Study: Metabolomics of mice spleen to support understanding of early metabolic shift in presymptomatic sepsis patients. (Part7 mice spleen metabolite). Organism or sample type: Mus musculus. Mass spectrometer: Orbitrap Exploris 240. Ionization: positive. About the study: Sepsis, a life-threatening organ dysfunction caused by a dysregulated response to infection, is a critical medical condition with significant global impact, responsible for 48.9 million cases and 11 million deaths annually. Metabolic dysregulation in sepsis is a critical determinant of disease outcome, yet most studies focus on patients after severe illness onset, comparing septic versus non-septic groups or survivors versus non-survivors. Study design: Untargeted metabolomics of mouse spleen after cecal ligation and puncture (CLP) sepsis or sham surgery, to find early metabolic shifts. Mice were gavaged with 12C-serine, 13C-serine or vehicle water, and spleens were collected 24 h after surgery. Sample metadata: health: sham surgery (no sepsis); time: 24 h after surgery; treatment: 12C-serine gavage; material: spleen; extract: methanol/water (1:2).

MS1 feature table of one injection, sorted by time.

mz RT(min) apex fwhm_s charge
353.721 6.34 5.8e5 3 -
673.093 6.34 4.6e5 3 2
527.692 6.34 4.4e5 4 -
836.416 6.34 4.3e5 3 1
183.102 6.34 3.2e5 5 -
690.709 6.34 2.9e5 3 -
727.585 6.34 2.3e5 3 -
681.372 6.35 1.8e6 3 2
130.159 6.35 1.8e6 3 -
681.121 6.35 1.1e6 3 2
517.269 6.35 1.0e6 3 2
292.129 6.35 7.7e5 3 -
397.261 6.35 7.0e5 3 2
546.267 6.35 6.5e5 3 2
693.831 6.35 5.2e5 3 2
199.144 6.35 4.9e5 3 -
481.751 6.35 4.3e5 2 -
463.224 6.35 3.4e5 3 -
907.826 6.35 3.3e5 3 3
633.347 6.35 3.1e5 2 -
844.127 6.35 3.0e5 2 -
418.265 6.35 2.7e5 3 -
172.133 6.35 2.7e5 4 -
545.298 6.35 2.4e5 3 -
417.217 6.35 2.1e5 4 -
844.459 6.35 1.9e5 3 -
504.298 6.35 1.9e5 3 -
414.872 6.37 1.7e6 3 3
663.118 6.37 1.4e6 3 2
327.201 6.37 1.3e6 3 -
621.805 6.37 1.1e6 3 2
662.867 6.37 1.0e6 3 2
699.132 6.37 5.3e5 3 -
622.992 6.37 3.9e5 3 -
698.881 6.37 3.9e5 3 2
839.455 6.37 2.7e5 3 -
530.696 6.37 2.7e5 3 -
667.401 6.37 2.6e5 3 -
884.155 6.37 2.3e5 3 -
319.140 6.38 8.8e5 3 -
404.193 6.38 6.9e5 3 -
483.293 6.38 4.4e5 3 -
262.119 6.38 3.4e5 3 -
681.837 6.38 3.2e5 3 2
416.212 6.38 2.4e5 3 -
451.211 6.38 1.9e5 3 -
650.315 6.39 1.6e6 3 2
582.775 6.39 1.4e6 3 2
329.150 6.39 1.3e6 3 -
272.186 6.39 8.8e5 3 -
188.152 6.39 8.5e5 3 -
433.879 6.39 8.3e5 3 3
723.732 6.39 8.1e5 3 3
757.381 6.39 8.1e5 3 2
333.156 6.39 7.9e5 3 -
384.549 6.39 4.9e5 3 3
684.876 6.39 4.3e5 3 -
253.164 6.39 4.2e5 3 -
495.769 6.39 3.9e5 3 -
724.734 6.39 3.0e5 3 -
235.111 6.39 2.7e5 3 -
634.315 6.39 2.4e5 3 -
684.624 6.39 2.2e5 3 -
595.814 6.39 1.8e5 3 2
295.129 6.40 1.0e6 3 1
601.569 6.40 7.1e5 3 -
801.422 6.40 6.8e5 3 3
601.319 6.40 5.2e5 3 2
736.713 6.40 4.6e5 3 3
685.126 6.40 4.3e5 3 -
811.449 6.40 3.5e5 3 -
332.218 6.40 2.8e5 6 -
760.403 6.40 2.4e5 3 3
354.200 6.40 2.1e5 4 -
602.071 6.40 2.1e5 4 -
149.074 6.41 1.4e6 3 -
547.257 6.41 1.4e6 3 2
576.913 6.41 8.8e5 3 -
279.137 6.41 8.8e5 3 -
960.515 6.41 7.9e5 3 3
121.065 6.41 7.9e5 3 -
131.049 6.41 5.9e5 3 -
577.113 6.41 5.9e5 3 -
726.384 6.41 5.4e5 3 -
576.712 6.41 5.4e5 3 -
413.761 6.41 5.1e5 3 -
583.350 6.41 4.7e5 3 3
581.790 6.41 3.7e5 3 2
756.082 6.41 3.5e5 3 3
734.118 6.41 3.4e5 3 2
439.266 6.41 3.3e5 3 -
612.338 6.41 2.5e5 4 -
662.362 6.41 2.4e5 3 -
739.865 6.41 2.1e5 3 -
458.309 6.41 2.0e5 5 -
188.071 6.41 1.6e5 3 -
301.119 6.42 1.1e6 3 -
261.127 6.42 8.7e5 5 1
692.361 6.42 7.0e5 3 1
306.145 6.42 6.7e5 4 -
613.654 6.42 2.0e5 3 -
412.259 6.43 8.7e5 3 3
402.233 6.43 7.4e5 3 -
371.229 6.43 6.2e5 3 -
594.022 6.43 4.3e5 3 3
635.833 6.43 3.4e5 3 -
635.584 6.43 3.0e5 3 -
393.211 6.43 2.9e5 3 -
326.207 6.43 2.2e5 4 -
366.202 6.43 1.9e5 7 -
877.205 6.44 1.6e6 3 -
876.955 6.44 1.6e6 3 2
514.731 6.44 5.3e5 3 -
390.740 6.44 5.1e5 3 -
317.147 6.44 4.7e5 4 -
701.766 6.44 4.2e5 3 -
702.166 6.44 4.1e5 3 -
529.938 6.44 3.4e5 4 -
672.344 6.44 3.4e5 3 -
653.317 6.44 2.9e5 3 -
730.132 6.44 2.1e5 3 -
519.627 6.45 1.7e6 3 3
530.273 6.45 1.7e6 3 3
778.937 6.45 1.6e6 3 2
302.150 6.45 1.5e6 3 -
85.328 6.45 1.5e6 3 -
724.393 6.45 1.4e6 3 2
794.906 6.45 1.2e6 3 1
234.133 6.45 1.1e6 2 -
642.666 6.45 9.3e5 3 3
724.142 6.45 8.5e5 3 2
303.132 6.45 8.2e5 3 -
876.704 6.45 7.8e5 3 -
742.647 6.45 7.6e5 3 -
742.396 6.45 5.2e5 3 2
705.390 6.45 5.0e5 3 3
482.502 6.45 4.9e5 3 -
830.934 6.45 4.7e5 2 -
638.327 6.45 4.4e5 3 3
594.648 6.45 4.3e5 3 3
491.575 6.45 4.1e5 3 -
647.116 6.45 3.6e5 3 -
579.917 6.45 3.5e5 3 -
512.584 6.45 3.3e5 3 -
729.883 6.45 2.7e5 3 -
583.377 6.45 2.1e5 5 2
590.311 6.45 2.0e5 5 -
646.864 6.45 1.8e5 3 -
554.330 6.47 1.4e6 3 -
596.834 6.47 1.2e6 3 -
644.340 6.47 1.1e6 4 2
583.835 6.47 9.0e5 3 -
652.854 6.47 9.0e5 4 2
596.583 6.47 8.6e5 3 2
583.584 6.47 7.9e5 3 2
316.223 6.47 4.9e5 3 -
421.256 6.47 4.8e5 3 -
597.337 6.47 4.2e5 2 -
650.307 6.47 4.0e5 3 -
751.638 6.47 3.4e5 3 -
600.823 6.47 3.3e5 3 -
584.337 6.47 3.1e5 3 -
156.102 6.47 2.6e5 3 -
751.388 6.47 2.4e5 3 2
818.788 6.48 1.1e6 2 3
567.290 6.48 1.0e6 3 3
117.070 6.48 7.4e5 5 -
726.377 6.48 7.2e5 3 2
520.315 6.48 5.1e5 4 -
726.126 6.48 5.0e5 3 2
777.777 6.48 4.1e5 3 3
467.562 6.48 2.6e5 3 -
346.137 6.48 2.5e5 3 -
968.166 6.48 2.3e5 3 -
440.250 6.48 2.0e5 3 -
334.180 6.49 1.7e6 3 -
573.817 6.49 1.4e6 3 2
595.663 6.49 8.2e5 3 3
159.092 6.49 7.2e5 3 -
768.904 6.49 5.3e5 3 2
205.083 6.49 4.9e5 5 -
356.161 6.49 3.5e5 3 -
671.401 6.49 3.4e5 3 3
185.128 6.49 3.2e5 3 -
612.321 6.49 3.1e5 3 3
513.275 6.49 2.9e5 3 -
855.197 6.49 2.0e5 3 -
458.309 6.50 1.4e6 3 -
748.385 6.50 1.3e6 3 -
748.134 6.50 1.2e6 3 2
747.883 6.50 7.6e5 3 -
688.845 6.50 5.7e5 3 -
316.127 6.50 5.6e5 3 -
559.671 6.50 5.2e5 3 3
585.830 6.50 4.8e5 3 2
598.910 6.50 4.2e5 3 -
732.368 6.50 3.9e5 3 2
598.709 6.50 3.4e5 3 -
768.651 6.50 2.5e5 3 2
772.902 6.50 2.5e5 3 -
772.653 6.50 2.0e5 4 2
421.212 6.50 1.9e5 4 -
646.034 6.51 1.3e6 3 3
528.935 6.51 1.1e6 3 3
790.911 6.51 9.4e5 3 -
790.660 6.51 8.5e5 3 2
600.336 6.51 6.6e5 3 3
657.323 6.51 5.3e5 3 -
632.729 6.51 5.3e5 3 -
790.410 6.51 5.2e5 3 1
438.551 6.51 5.0e5 3 3
776.102 6.51 4.8e5 3 -
373.281 6.51 4.7e5 3 -
776.771 6.51 3.9e5 3 -
632.529 6.51 3.0e5 3 -
794.164 6.51 2.8e5 3 -
799.781 6.51 2.7e5 3 3
794.413 6.51 2.5e5 3 -
635.733 6.51 2.0e5 3 -
387.260 6.52 1.1e6 3 -
401.287 6.52 1.0e6 3 -
533.348 6.52 9.3e5 3 2
618.098 6.52 7.8e5 3 -
309.144 6.52 7.5e5 3 -
166.086 6.52 6.2e5 3 -
617.847 6.52 5.4e5 3 2
446.260 6.52 5.4e5 3 -
823.460 6.52 5.0e5 2 3
72.081 6.52 4.9e5 5 -
320.124 6.52 4.0e5 3 -
632.931 6.52 3.8e5 5 -
524.811 6.52 3.2e5 4 2
424.753 6.52 3.0e5 3 -
409.242 6.52 2.4e5 3 -
618.598 6.52 2.2e5 3 -
633.131 6.52 2.2e5 3 -
661.103 6.53 1.8e6 3 -
297.127 6.53 1.4e6 3 -
770.667 6.53 1.1e6 3 1
614.077 6.53 7.1e5 3 -
613.826 6.53 6.7e5 3 2
616.936 6.53 6.6e5 3 -
174.149 6.53 6.2e5 3 -
451.219 6.53 5.5e5 7 1
695.105 6.53 4.8e5 3 -
702.838 6.53 4.8e5 3 2
616.735 6.53 4.6e5 3 -
617.136 6.53 4.3e5 3 -
818.098 6.53 3.7e5 3 3
617.339 6.53 3.6e5 3 -
717.706 6.53 2.9e5 3 3
551.688 6.53 2.9e5 3 -
837.177 6.53 2.9e5 3 2
665.847 6.53 2.8e5 3 2
673.830 6.53 2.6e5 3 -
666.097 6.53 2.6e5 3 -
837.427 6.53 2.3e5 3 -
577.352 6.53 2.0e5 3 -
505.295 6.53 1.7e5 4 -
642.833 6.54 1.1e6 3 2
642.582 6.54 8.9e5 3 2
631.717 6.54 5.3e5 3 3
285.205 6.54 4.7e5 3 -
381.724 6.54 4.2e5 3 -
694.853 6.54 4.1e5 3 -
608.821 6.54 3.7e5 3 -
856.440 6.54 3.5e5 3 3
569.402 6.54 3.3e5 3 -
702.587 6.54 3.0e5 3 2
658.698 6.54 3.0e5 3 3
76.596 6.54 2.8e5 3 -
694.603 6.54 2.8e5 3 -
485.251 6.54 2.8e5 2 -
449.240 6.54 2.3e5 3 -
674.081 6.54 2.3e5 3 -
392.218 6.54 2.1e5 4 -
418.265 6.54 1.8e5 3 -
285.124 6.55 1.5e6 3 -
164.074 6.55 8.9e5 2 -
580.294 6.55 5.8e5 3 3
320.161 6.55 5.2e5 3 -
372.202 6.55 3.9e5 3 -
587.339 6.55 3.2e5 3 -
802.416 6.55 2.1e5 3 -
651.917 6.57 9.2e5 3 2
434.947 6.57 8.9e5 3 3
334.176 6.57 8.7e5 3 -
369.153 6.57 6.7e5 3 -
347.171 6.57 4.4e5 3 -
716.047 6.57 3.2e5 2 3
555.319 6.57 2.0e5 3 -
435.211 6.57 1.8e5 3 2
345.214 6.57 1.6e5 6 -
120.081 6.58 1.2e6 3 -
253.152 6.58 1.2e6 3 -
332.218 6.58 1.0e6 3 -
656.349 6.58 1.0e6 3 2
132.102 6.58 8.7e5 3 -
540.259 6.58 7.6e5 3 2
557.650 6.58 5.9e5 3 3
289.095 6.58 3.9e5 3 -
364.187 6.58 3.5e5 11 -
223.154 6.58 2.4e5 5 -
260.160 6.59 1.7e6 3 -
130.086 6.59 5.0e5 4 -
738.400 6.59 4.8e5 2 -
774.172 6.59 3.5e5 3 2
327.137 6.59 3.0e5 3 -
713.383 6.59 2.8e5 3 3
620.139 6.59 2.8e5 3 -
582.379 6.59 2.8e5 3 -
377.185 6.59 2.5e5 3 -
699.418 6.60 1.1e6 3 2
267.168 6.60 1.0e6 3 -
86.096 6.60 8.9e5 3 -
644.909 6.60 8.6e5 3 2
655.396 6.60 7.4e5 3 3
430.275 6.60 7.0e5 3 3
415.219 6.60 6.9e5 3 -
458.309 6.60 4.5e5 3 -
288.192 6.60 3.8e5 5 -
466.614 6.60 3.4e5 3 3
399.260 6.60 2.8e5 5 -
134.081 6.60 1.7e5 3 -
187.108 6.60 1.6e5 7 -
296.158 6.61 1.7e6 3 -
626.822 6.61 1.4e6 4 2
257.150 6.61 1.2e6 3 -
256.166 6.61 1.2e6 3 -
650.706 6.61 7.5e5 3 3
490.286 6.61 4.9e5 3 -
630.805 6.61 4.9e5 4 2
331.989 6.61 4.4e5 4 3
418.551 6.61 4.3e5 3 3
646.774 6.61 4.3e5 4 2
592.838 6.61 4.2e5 3 2
68.869 6.61 3.6e5 3 -
336.192 6.61 3.4e5 3 -
68.925 6.61 2.4e5 3 -
225.160 6.61 2.2e5 3 -
497.480 6.61 1.7e5 3 -
642.351 6.62 1.2e6 3 -
642.101 6.62 9.3e5 3 2
316.223 6.62 8.4e5 3 -
855.799 6.62 4.7e5 3 3
495.767 6.62 4.0e5 3 -
338.205 6.62 4.0e5 3 -
187.096 6.62 2.7e5 3 -
84.960 6.62 2.2e5 110 -
774.445 6.63 5.5e5 3 -
774.731 6.63 5.3e5 3 -
774.587 6.63 5.2e5 4 -
903.349 6.63 4.1e5 3 3
557.329 6.63 4.1e5 4 -
774.301 6.63 4.0e5 3 -
679.517 6.63 3.9e5 3 -
774.874 6.63 3.1e5 3 -
911.850 6.63 3.0e5 3 -
679.643 6.63 3.0e5 3 -
533.660 6.63 2.7e5 3 -
781.587 6.63 2.6e5 3 -
201.123 6.63 2.5e5 6 -
791.739 6.63 2.2e5 5 -
688.387 6.63 2.1e5 5 -
912.016 6.63 2.1e5 3 -
776.447 6.64 8.0e5 3 -
776.733 6.64 6.2e5 3 -
776.589 6.64 5.8e5 4 -
687.635 6.64 5.4e5 3 2
793.741 6.64 4.7e5 3 -
447.228 6.64 4.6e5 3 3
754.152 6.64 4.5e5 4 -
905.686 6.64 4.4e5 3 3
776.875 6.64 4.0e5 3 -
392.218 6.64 3.8e5 5 -
793.885 6.64 3.7e5 3 -
776.303 6.64 3.6e5 3 -
794.027 6.64 3.5e5 3 -
783.731 6.64 3.5e5 4 -
781.729 6.64 3.5e5 3 -
926.030 6.64 3.4e5 3 -
879.341 6.64 3.2e5 3 3
753.722 6.64 3.1e5 3 -
914.020 6.64 3.1e5 3 -
397.748 6.64 3.1e5 3 -
925.863 6.64 3.0e5 3 3
679.768 6.64 2.9e5 3 -
334.222 6.64 2.9e5 3 -
903.183 6.64 2.9e5 4 3
783.589 6.64 2.8e5 3 -
923.528 6.64 2.6e5 3 -
681.328 6.64 2.6e5 3 -
677.890 6.64 2.6e5 3 -
777.018 6.64 2.5e5 3 -
783.876 6.64 2.5e5 3 -
905.518 6.64 2.4e5 3 3
683.373 6.64 2.3e5 3 -
713.275 6.64 2.3e5 3 -
199.126 6.64 2.1e5 19 -
831.649 6.64 1.7e5 4 3
